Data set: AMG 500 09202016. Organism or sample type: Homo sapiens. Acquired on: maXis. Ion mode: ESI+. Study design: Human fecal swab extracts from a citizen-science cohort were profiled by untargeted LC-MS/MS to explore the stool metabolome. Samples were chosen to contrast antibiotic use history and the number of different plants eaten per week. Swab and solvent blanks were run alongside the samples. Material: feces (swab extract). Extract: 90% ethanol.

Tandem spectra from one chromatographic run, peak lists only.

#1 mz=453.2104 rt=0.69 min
mz,intensity
133.0895,16
152.0675,11
195.1294,13
277.1002,14
311.0703,14
355.1991,19
393.2121,60
394.2115,14
402.0794,13
446.4580,13
450.7467,24
451.1170,15
451.2179,201
453.2106,999

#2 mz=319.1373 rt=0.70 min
mz,intensity
89.0602,77
94.0272,20
95.0906,21
102.0688,45
110.0661,25
133.0840,67
135.0793,23
142.0919,20
178.0825,17
188.0735,23
234.9523,21
254.9941,28
261.1307,46
319.1374,999

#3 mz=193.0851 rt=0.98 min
mz,intensity
86.0623,112
89.0607,117
117.9010,94
146.0618,123
146.9647,103
155.0662,94
162.9719,97
164.9890,115
174.9420,69
175.0945,115
191.0615,72
193.0824,999

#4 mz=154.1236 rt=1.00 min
mz,intensity
95.0855,141
102.0529,93
109.0322,67
111.0778,107
135.9479,93
136.0139,101
143.0021,107
154.1252,999

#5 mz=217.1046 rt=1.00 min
mz,intensity
88.9527,54
91.0510,224
95.0856,81
97.0643,134
115.0537,121
144.0806,690
161.9966,143
163.9696,143
170.9684,161
176.9348,157
177.9855,125
198.1836,125
215.1309,170
217.1039,999

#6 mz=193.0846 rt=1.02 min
mz,intensity
84.9586,72
91.0579,102
107.0528,54
115.0746,105
123.1150,85
133.0975,133
135.0418,184
143.9762,64
146.0618,113
150.0900,77
163.9762,108
165.9847,79
175.9144,90
193.0837,999

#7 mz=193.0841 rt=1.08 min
mz,intensity
86.9514,125
129.9934,205
131.0698,125
134.0605,134
135.0461,151
136.9500,130
145.9490,138
151.0934,288
158.0479,134
159.0564,176
164.9879,247
174.0646,138
181.0742,142
193.0829,999

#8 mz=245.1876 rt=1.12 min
mz,intensity
84.0813,226
96.0450,195
129.1020,93
130.0870,183
131.0424,102
147.1110,633
156.0801,55
167.0202,87
182.1587,154
184.1691,75
187.0312,90
227.1737,139
228.1476,44
245.1893,999

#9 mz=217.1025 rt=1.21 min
mz,intensity
79.0568,90
95.0816,73
101.0962,163
143.0747,96
144.0827,363
147.9821,115
148.0169,93
158.0600,110
164.9844,101
169.9466,70
188.9193,65
200.2029,93
203.0581,127
217.1061,999

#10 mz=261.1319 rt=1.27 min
mz,intensity
83.0509,143
97.0680,98
99.9734,104
102.9707,104
113.0614,114
167.0210,98
167.0549,137
192.9559,120
200.1674,91
215.1189,94
243.0518,107
261.1291,999

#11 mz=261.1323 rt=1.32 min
mz,intensity
85.1034,999
87.0439,591
90.0916,591
97.1129,673
128.9526,469
147.0575,571
177.0136,652
187.0913,469
190.0188,673
195.0596,673
213.9316,673
220.9391,734
234.9532,673
248.1801,774

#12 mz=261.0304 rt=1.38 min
mz,intensity
79.0560,786
87.0449,524
188.0396,475
189.0230,999
194.0270,622
195.0588,458
200.1337,589
216.9557,655
223.1067,573
231.0924,409
239.0432,426
259.0944,213
